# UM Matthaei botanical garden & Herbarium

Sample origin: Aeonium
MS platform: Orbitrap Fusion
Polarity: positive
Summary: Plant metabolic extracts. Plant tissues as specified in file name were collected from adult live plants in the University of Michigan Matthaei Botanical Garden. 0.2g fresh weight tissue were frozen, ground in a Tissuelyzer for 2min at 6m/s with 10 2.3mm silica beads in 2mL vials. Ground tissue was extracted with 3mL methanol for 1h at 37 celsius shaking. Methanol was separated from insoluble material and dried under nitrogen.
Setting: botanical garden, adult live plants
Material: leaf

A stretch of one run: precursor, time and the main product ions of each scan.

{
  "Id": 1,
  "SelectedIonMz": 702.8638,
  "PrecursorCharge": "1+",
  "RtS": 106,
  "peak_mz": [90.9771,158.9641,226.9513,294.9383,362.9263,430.9142],
  "rel": [96,152,999,51,172,53]
}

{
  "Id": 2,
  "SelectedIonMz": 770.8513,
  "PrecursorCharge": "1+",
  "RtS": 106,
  "peak_mz": [90.9770,158.9641,226.9513,294.9379,362.9260,430.9142],
  "rel": [81,160,999,55,225,108]
}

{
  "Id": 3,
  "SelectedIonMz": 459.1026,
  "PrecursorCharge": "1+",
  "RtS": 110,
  "peak_mz": [158.9965,170.9964,177.0074,189.0070,207.0173,219.0175,231.0175,249.0281,267.0387,285.0492,309.0491,321.0489,327.0587,336.3362],
  "rel": [171,70,81,143,34,685,227,462,149,36,999,49,63,38]
}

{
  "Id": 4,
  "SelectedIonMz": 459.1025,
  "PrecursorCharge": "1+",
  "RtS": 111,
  "peak_mz": [158.9967,170.9966,177.0074,189.0068,207.0167,219.0175,231.0175,249.0282,267.0383,279.0399,285.0492,309.0492,321.0483,327.0598],
  "rel": [163,85,76,137,32,694,192,494,184,30,56,999,44,43]
}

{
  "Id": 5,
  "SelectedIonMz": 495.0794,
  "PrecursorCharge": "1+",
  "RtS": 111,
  "peak_mz": [158.9973,177.0067,189.0077,216.9141,219.0178,231.0177,249.0281,267.0375,285.0045,303.0157,309.0492,336.3361,369.0708,427.3927],
  "rel": [72,42,48,42,240,62,185,172,77,229,999,72,115,38]
}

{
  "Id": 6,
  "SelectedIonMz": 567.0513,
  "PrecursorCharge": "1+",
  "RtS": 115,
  "peak_mz": [172.9762,190.9865,214.9860,232.9969,251.0065,270.9750,288.9865,300.9862,306.9973,330.9971,331.0361,336.2880,349.0084,391.0188],
  "rel": [87,217,201,356,60,92,857,70,535,999,79,113,319,136]
}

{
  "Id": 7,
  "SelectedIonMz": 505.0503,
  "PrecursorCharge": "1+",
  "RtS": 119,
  "peak_mz": [161.0126,208.9981,212.9694,219.0171,237.0267,317.0173,323.0072,328.9779,335.0284,336.2179,336.2523,371.0285,389.0389,505.0503],
  "rel": [75,70,69,281,245,126,82,75,92,77,98,151,999,155]
}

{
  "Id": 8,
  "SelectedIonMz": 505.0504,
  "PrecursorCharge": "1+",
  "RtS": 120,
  "peak_mz": [161.0120,201.0058,219.0175,237.0282,275.9762,317.0183,323.0078,335.0279,336.2271,336.2646,371.0283,389.0387,407.0542,505.0471],
  "rel": [78,79,197,276,58,115,102,131,97,105,226,999,58,106]
}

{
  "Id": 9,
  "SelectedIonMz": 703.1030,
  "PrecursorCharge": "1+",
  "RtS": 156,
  "peak_mz": [177.0081,179.0217,201.0067,219.0175,237.0276,311.0042,331.0345,336.2226,371.0291,389.0395,404.0602,407.0489,431.0856,541.0493],
  "rel": [42,41,64,256,228,43,43,77,307,999,36,46,42,43]
}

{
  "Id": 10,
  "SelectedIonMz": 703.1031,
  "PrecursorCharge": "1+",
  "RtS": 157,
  "peak_mz": [143.0017,201.0070,211.0062,219.0176,237.0282,287.0081,323.0074,353.0150,371.0277,389.0390,407.0499,431.0884,533.0828,541.0488],
  "rel": [39,57,39,208,204,41,80,68,388,999,55,49,48,91]
}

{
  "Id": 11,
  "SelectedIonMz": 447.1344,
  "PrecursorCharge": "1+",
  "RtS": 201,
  "peak_mz": [76.9575,89.9865,150.8169,261.0546,263.0888,279.0650,316.0596,336.1335,336.1700,402.1125,430.1064,447.1320],
  "rel": [49,47,50,999,50,713,106,96,85,160,188,265]
}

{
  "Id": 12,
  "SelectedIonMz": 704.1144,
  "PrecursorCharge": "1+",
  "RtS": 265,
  "peak_mz": [336.1895,340.9992,359.0069,377.0180,395.0280,401.0182,419.0271,429.0131,447.0233,457.0094,475.0171,517.0278,535.0398,553.0508],
  "rel": [87,148,116,999,438,172,512,122,229,79,227,138,178,93]
}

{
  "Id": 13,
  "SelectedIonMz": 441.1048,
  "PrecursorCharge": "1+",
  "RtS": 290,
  "peak_mz": [85.0288,96.9584,153.0185,171.0306,269.0307,279.1562,287.0409,311.0411,323.0415,336.1708,336.2067,349.0139,423.0899,441.1049],
  "rel": [45,67,89,72,839,123,677,180,119,107,109,100,121,999]
}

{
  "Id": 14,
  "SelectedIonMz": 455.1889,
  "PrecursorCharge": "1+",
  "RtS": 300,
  "peak_mz": [52.9454,62.9292,200.1351,203.0526,231.0911,231.1350,259.9013,261.2326,275.1249,293.1357,293.1721,336.1847,336.2209,455.1826],
  "rel": [19,20,27,92,28,59,26,24,41,506,125,31,60,999]
}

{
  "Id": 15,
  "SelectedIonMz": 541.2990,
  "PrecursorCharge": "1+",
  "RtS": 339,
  "peak_mz": [55.9699,128.9225,151.1712,302.2253,336.2603,336.3245,379.2452,411.2377,424.7043,541.2983],
  "rel": [28,35,42,38,108,51,999,43,46,619]
}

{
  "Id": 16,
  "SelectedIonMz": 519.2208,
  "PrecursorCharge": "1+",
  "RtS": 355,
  "peak_mz": [205.0472,266.0760,267.0831,497.2166,519.2198],
  "rel": [179,150,25,15,999]
}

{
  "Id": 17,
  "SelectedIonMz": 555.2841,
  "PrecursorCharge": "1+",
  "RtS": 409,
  "peak_mz": [144.9807,158.9962,162.9912,177.0068,205.0020,219.0177,223.0125,265.0232,283.0335,407.2465,509.2784,527.2866,555.2852],
  "rel": [45,94,65,88,128,37,68,129,37,48,999,28,290]
}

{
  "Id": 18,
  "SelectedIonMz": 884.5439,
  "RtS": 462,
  "peak_mz": [473.1972,533.2174,534.2233,545.2183,547.2338,548.2370,562.2582,574.2216,605.2395,606.2458,607.2537,608.2589,852.5189,884.5435],
  "rel": [30,155,80,319,179,81,53,44,319,288,163,121,65,999]
}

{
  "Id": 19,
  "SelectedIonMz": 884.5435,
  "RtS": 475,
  "peak_mz": [474.2047,533.2170,534.2247,545.2180,547.2335,548.2359,562.2567,574.2194,605.2390,606.2460,607.2540,608.2582,852.5170,884.5435],
  "rel": [31,175,90,322,134,52,72,32,363,268,100,68,68,999]
}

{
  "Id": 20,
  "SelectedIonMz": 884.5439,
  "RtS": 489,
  "peak_mz": [473.1944,533.2172,534.2241,545.2183,547.2339,548.2369,562.2573,574.2197,605.2388,606.2462,607.2538,608.2576,852.5164,884.5442],
  "rel": [30,154,79,315,139,40,67,36,318,267,91,60,63,999]
}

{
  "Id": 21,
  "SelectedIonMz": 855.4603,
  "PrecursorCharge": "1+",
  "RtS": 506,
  "peak_mz": [264.9696,282.9796,300.9901,313.2733,317.1794,335.2574,341.0219,359.0333,577.2354,595.2455,599.2194,617.2324,618.2649,855.4588],
  "rel": [63,228,162,120,80,112,35,45,684,163,670,91,67,999]
}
